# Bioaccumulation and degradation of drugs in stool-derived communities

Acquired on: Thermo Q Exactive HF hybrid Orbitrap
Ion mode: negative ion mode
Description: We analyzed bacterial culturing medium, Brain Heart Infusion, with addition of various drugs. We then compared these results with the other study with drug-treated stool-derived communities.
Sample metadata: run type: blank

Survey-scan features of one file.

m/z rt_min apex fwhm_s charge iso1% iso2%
171.007 3.18 2.2e4 4 - - -
221.082 3.18 2.1e4 8 - - -
256.900 3.18 2.1e4 4 - - -
256.921 3.19 2.8e4 8 - - -
384.846 3.19 2.4e4 10 - - -
243.171 3.19 2.1e4 13 - - -
112.980 3.19 7.7e4 6 - - -
182.896 3.19 6.3e4 12 - - -
307.856 3.19 2.6e4 26 - - -
124.954 3.19 2.5e4 10 - - -
92.025 3.19 2.4e4 8 - - -
394.891 3.20 6.3e4 36 - - -
276.929 3.21 5.4e4 18 - - -
128.877 3.21 2.7e4 11 - - -
164.836 3.21 2.3e4 19 - - -
111.008 3.21 6.1e4 5 - - -
240.855 3.21 2.4e4 13 - - -
197.902 3.22 2.3e4 16 - - -
143.071 3.22 2.3e4 15 - - -
534.804 3.22 2.3e4 7 - - -
91.018 3.22 8.9e4 3 - - -
229.874 3.22 4.7e4 19 - - -
456.861 3.22 4.4e4 13 - - -
191.066 3.22 2.1e4 9 - - -
466.817 3.23 4.8e4 11 - - -
231.871 3.23 2.3e4 3 - - -
225.897 3.24 6.1e4 19 - - -
442.885 3.24 2.9e4 14 - - -
268.869 3.24 2.3e4 22 - - -
257.913 3.24 2.2e4 3 - - -
207.931 3.24 9.8e4 32 - - -
374.897 3.24 3.9e4 12 - - -
174.912 3.24 3.7e4 12 - - -
294.915 3.24 3.3e4 13 - - -
275.880 3.25 5.7e4 17 - - -
288.936 3.25 4.6e4 12 - - -
174.997 3.25 4.4e4 11 - - -
310.858 3.25 3.5e4 9 - - -
176.960 3.25 3.1e4 10 - - -
316.897 3.25 2.6e4 13 - - -
164.035 3.25 2.2e4 5 - - -
226.927 3.25 9.4e4 13 - - -
175.959 3.25 8.1e4 14 - - -
342.960 3.25 4.3e4 14 - - -
394.840 3.25 3.0e4 13 - - -
304.915 3.26 1.4e5 10 - - -
438.856 3.26 2.5e4 11 - - -
388.874 3.27 1.0e5 16 - - -
450.844 3.27 3.2e4 10 - - -
277.877 3.27 2.2e4 18 - - -
248.910 3.27 4.3e4 15 - - -
326.852 3.27 4.0e4 9 - - -
318.891 3.27 2.9e4 7 - - -
440.889 3.27 2.3e4 10 - - -
310.931 3.27 1.1e5 18 - - -
246.886 3.27 7.0e4 22 - - -
190.880 3.27 2.6e4 28 - - -
249.964 3.27 2.3e4 5 - - -
158.045 3.27 2.1e4 3 - - -
178.948 3.28 4.9e4 14 - - -
337.877 3.28 3.1e4 16 - - -
164.927 3.29 6.6e4 18 - - -
372.902 3.29 6.2e4 8 - - -
430.862 3.29 2.8e4 10 - - -
392.870 3.29 2.2e4 7 - - -
130.115 3.30 3.2e4 18 - - -
159.886 3.30 2.8e4 15 - - -
208.917 3.30 2.8e4 13 - - -
324.881 3.30 2.2e4 10 - - -
342.916 3.30 2.5e4 4 - - -
378.846 3.31 2.4e4 9 - - -
191.928 3.32 3.1e4 6 - - -
259.934 3.32 4.2e4 20 - - -
130.059 3.32 4.1e4 23 - - -
378.918 3.32 3.3e4 22 - - -
176.952 3.32 2.1e4 10 - - -
191.946 3.33 1.2e5 23 - - -
217.865 3.33 2.1e4 13 - - -
206.972 3.34 7.1e4 13 - - -
227.894 3.34 2.3e4 15 - - -
184.007 3.34 2.2e4 30 - - -
111.008 3.34 7.1e4 5 - - -
118.040 3.34 2.6e4 9 - - -
84.990 3.34 2.1e4 23 - - -
154.974 3.35 1.5e5 15 - - -
280.938 3.35 3.3e4 11 - - -
151.051 3.35 2.4e4 12 - - -
364.941 3.35 2.1e4 12 - - -
191.023 3.35 2.1e4 2 - - -
230.956 3.35 1.8e5 13 - - -
178.977 3.36 9.0e4 11 - - -
274.972 3.36 8.2e4 16 - - -
254.939 3.36 4.2e4 15 - - -
112.992 3.36 2.6e4 3 - - -
186.113 3.36 2.2e4 7 - - -
228.960 3.36 2.2e4 5 - - -
113.007 3.36 1.8e5 3 - - -
256.955 3.36 8.2e4 13 - - -
111.008 3.36 6.7e4 2 - - -
69.005 3.36 2.7e4 10 - - -
164.034 3.36 2.2e4 10 - - -
112.977 3.37 2.6e4 7 - - -
241.899 3.37 2.5e4 11 - - -
303.027 3.37 2.1e4 8 - - -
204.956 3.38 9.2e4 12 - - -
166.924 3.38 2.7e4 17 - - -
80.974 3.38 2.5e4 16 - - -
198.922 3.38 2.3e4 10 - - -
152.978 3.38 9.2e4 14 - - -
178.957 3.38 8.3e4 12 - - -
327.921 3.39 2.2e4 11 - - -
154.932 3.39 2.1e4 4 - - -
194.082 3.40 5.4e4 16 - - -
157.069 3.40 3.5e4 3 - - -
172.830 3.40 5.1e4 8 - - -
191.069 3.40 3.1e4 2 - - -
116.952 3.40 3.0e4 4 - - -
69.006 3.40 2.5e4 1 - - -
292.896 3.40 2.2e4 7 - - -
168.836 3.41 5.1e4 13 - - -
128.974 3.41 4.2e4 12 - - -
130.115 3.41 2.7e4 5 - - -
298.943 3.41 2.2e4 6 - - -
265.851 3.41 3.2e4 21 - - -
215.868 3.41 3.0e4 19 - - -
216.877 3.41 2.2e4 15 - - -
152.996 3.42 2.2e4 14 - - -
262.002 3.42 2.1e4 28 - - -
289.937 3.42 1.0e5 23 - - -
195.855 3.42 4.1e4 4 - - -
314.874 3.42 2.5e4 21 - - -
255.026 3.43 2.0e4 3 - - -
170.833 3.43 7.5e4 13 - - -
111.008 3.44 7.7e4 4 - - -
102.975 3.44 3.2e4 11 - - -
305.023 3.44 2.1e4 6 - - -
130.992 3.44 2.1e4 5 - - -
118.022 3.44 2.0e4 10 - - -
380.914 3.44 3.7e4 23 - - -
144.959 3.44 3.0e4 22 - - -
90.999 3.44 2.8e4 10 - - -
332.961 3.44 2.7e4 4 - - -
358.841 3.44 2.0e4 3 - - -
197.852 3.44 4.2e4 11 - - -
143.071 3.45 2.3e4 8 - - -
228.124 3.45 2.1e4 6 - - -
216.928 3.46 2.5e4 2 - - -
115.897 3.46 2.3e4 4 - - -
141.030 3.46 2.4e4 6 - - -
191.066 3.47 3.6e4 5 - - -
145.930 3.47 2.6e4 12 - - -
219.845 3.47 2.6e4 21 - - -
267.848 3.47 2.4e4 26 - - -
256.900 3.47 2.2e4 2 - - -
111.008 3.48 7.9e4 2 - - -
112.989 3.48 6.5e4 10 - - -
160.975 3.48 2.4e4 6 - - -
217.865 3.48 2.1e4 5 - - -
192.900 3.49 2.6e4 14 - - -
349.867 3.49 2.4e4 13 - - -
280.916 3.49 2.3e4 6 - - -
133.014 3.49 2.1e4 3 - - -
241.914 3.49 8.9e4 15 - - -
130.059 3.49 5.1e4 7 - - -
290.854 3.49 4.5e4 17 - - -
122.032 3.49 2.8e4 18 - - -
163.014 3.50 2.4e4 14 - - -
357.924 3.50 2.8e4 22 - - -
146.024 3.50 2.6e4 23 - - -
186.113 3.50 2.1e4 2 - - -
312.927 3.51 1.0e5 35 - - -
172.910 3.51 3.7e4 20 - - -
158.045 3.51 2.2e4 4 - - -
128.008 3.51 3.3e4 13 - - -
94.029 3.51 2.8e4 17 - - -
123.019 3.52 2.3e4 13 - - -
116.905 3.52 6.0e4 2 - - -
315.027 3.52 2.1e4 5 - - -
214.859 3.53 2.8e4 15 - - -
257.005 3.53 2.4e4 7 - - -
317.006 3.53 2.4e4 4 - - -
112.040 3.53 2.2e4 16 - - -
193.024 3.53 3.4e4 27 - - -
69.005 3.53 3.1e4 13 - - -
143.071 3.53 2.4e4 5 - - -
396.891 3.53 2.2e4 5 - - -
171.066 3.53 2.2e4 7 - - -
245.895 3.53 2.1e4 2 - - -
330.938 3.54 2.9e4 10 - - -
316.909 3.54 2.1e4 3 - - -
143.915 3.55 3.1e4 18 - - -
96.971 3.55 2.1e4 5 - - -
111.008 3.55 6.5e4 4 - - -
255.026 3.55 2.8e4 6 - - -
215.914 3.55 2.5e4 15 - - -
169.915 3.55 2.0e4 10 - - -
273.942 3.56 4.0e4 17 - - -
247.001 3.56 2.1e4 3 - - -
91.019 3.56 9.5e4 5 - - -
127.014 3.56 3.3e4 6 - - -
61.996 3.56 3.0e4 13 - - -
216.876 3.56 2.6e4 8 - - -
305.216 3.56 2.4e4 9 - - -
198.894 3.56 2.3e4 9 - - -
146.998 3.56 2.2e4 23 - - -
215.009 3.56 2.1e4 27 - - -
152.996 3.56 2.1e4 4 - - -
113.007 3.56 2.0e5 2 - - -
97.930 3.56 3.0e4 13 - - -
200.851 3.56 2.8e4 11 - - -
296.820 3.56 2.6e4 15 - - -
292.945 3.56 2.6e4 10 - - -
169.061 3.56 2.1e4 5 - - -
275.906 3.57 6.8e4 42 - - -
164.035 3.57 3.3e4 10 - - -
355.020 3.57 2.7e4 13 - - -
241.899 3.57 2.6e4 3 - - -
411.881 3.57 2.2e4 4 - - -
265.951 3.57 2.1e4 2 - - -
175.924 3.58 3.3e4 12 - - -
137.891 3.58 2.7e4 3 - - -
151.039 3.58 2.2e4 3 - - -
128.009 3.59 3.4e4 11 - - -
308.998 3.59 2.6e4 4 - - -
256.900 3.59 2.2e4 7 - - -
119.053 3.59 2.1e4 3 - - -
92.928 3.59 2.1e4 8 - - -
151.051 3.59 2.6e4 13 - - -
214.910 3.59 2.6e4 6 - - -
266.882 3.59 2.3e4 2 - - -
177.040 3.61 2.4e4 5 - - -
339.200 3.61 2.3e4 8 - - -
111.008 3.61 7.0e4 13 - - -
228.905 3.61 3.2e4 14 - - -
332.961 3.61 2.7e4 3 - - -
141.030 3.61 2.2e4 7 - - -
124.954 3.61 2.2e4 6 - - -
72.008 3.61 2.1e4 7 - - -
206.988 3.62 2.3e4 3 - - -
226.909 3.62 2.2e4 4 - - -
125.035 3.62 2.1e4 4 - - -
157.931 3.62 2.7e4 12 - - -
239.015 3.62 2.6e4 8 - - -
169.086 3.62 2.4e4 13 - - -
182.988 3.62 2.3e4 3 - - -
191.066 3.62 2.3e4 3 - - -
90.987 3.62 9.9e4 5 - - -
101.941 3.62 3.4e4 7 - - -
142.981 3.62 2.3e4 4 - - -
157.050 3.62 2.1e4 5 - - -
260.916 3.63 1.0e5 19 - - -
116.905 3.63 7.8e4 5 - - -
205.029 3.63 2.3e4 4 - - -
598.517 3.64 3.4e4 6 - - -
178.903 3.64 2.6e4 5 - - -
280.916 3.64 2.3e4 5 - - -
349.013 3.64 2.3e4 7 - - -
86.985 3.64 2.1e4 8 - - -
147.938 3.64 2.1e4 7 - - -
140.985 3.64 9.7e4 10 - - -
163.913 3.64 3.1e4 3 - - -
159.893 3.64 2.1e4 3 - - -
90.988 3.64 7.5e4 4 - - -
292.945 3.64 2.6e4 9 - - -
193.009 3.64 2.0e4 2 - - -
396.892 3.65 2.2e4 6 - - -
307.935 3.65 2.6e4 4 - - -
188.887 3.65 2.5e4 3 - - -
92.928 3.66 2.6e4 3 - - -
164.034 3.66 2.4e4 7 - - -
185.081 3.66 2.3e4 4 - - -
254.926 3.66 2.3e4 3 - - -
335.034 3.67 2.9e4 5 - - -
126.030 3.67 2.2e4 7 - - -
177.040 3.67 2.1e4 2 - - -
306.919 3.67 2.1e4 4 - - -
178.884 3.67 2.6e4 17 - - -
609.558 3.68 4.0e4 10 - - -
626.548 3.68 2.5e4 7 - - -
156.894 3.68 2.1e4 4 - - -
130.060 3.68 4.0e4 3 - - -
128.061 3.69 2.9e4 4 - - -
349.867 3.71 2.6e4 3 - - -
216.876 3.71 2.2e4 3 - - -
198.894 3.71 2.1e4 3 - - -
142.980 3.72 2.9e4 5 - - -
365.024 3.72 2.5e4 6 - - -
286.996 3.72 2.2e4 4 - - -
299.919 3.73 2.4e5 24 - - -
104.953 3.73 3.9e4 10 - - -
247.001 3.73 2.8e4 7 - - -
200.998 3.73 2.2e4 3 - - -
187.018 3.73 2.1e4 5 - - -
363.876 3.74 2.3e4 3 - - -
331.022 3.74 3.0e4 5 - - -
140.985 3.74 1.3e5 4 - - -
214.880 3.74 9.1e4 29 - - -
238.932 3.74 2.3e4 8 - - -
145.941 3.74 2.2e4 3 - - -
100.915 3.75 3.2e4 1 - - -
178.903 3.75 2.3e4 5 - - -
396.891 3.76 2.2e4 2 - - -
178.884 3.76 2.1e4 2 - - -
265.951 3.77 2.7e4 9 - - -
149.994 3.77 2.4e4 3 - - -
112.963 3.78 1.9e5 3 - - -
114.933 3.78 1.9e5 22 - - -
134.865 3.78 3.2e4 3 - - -
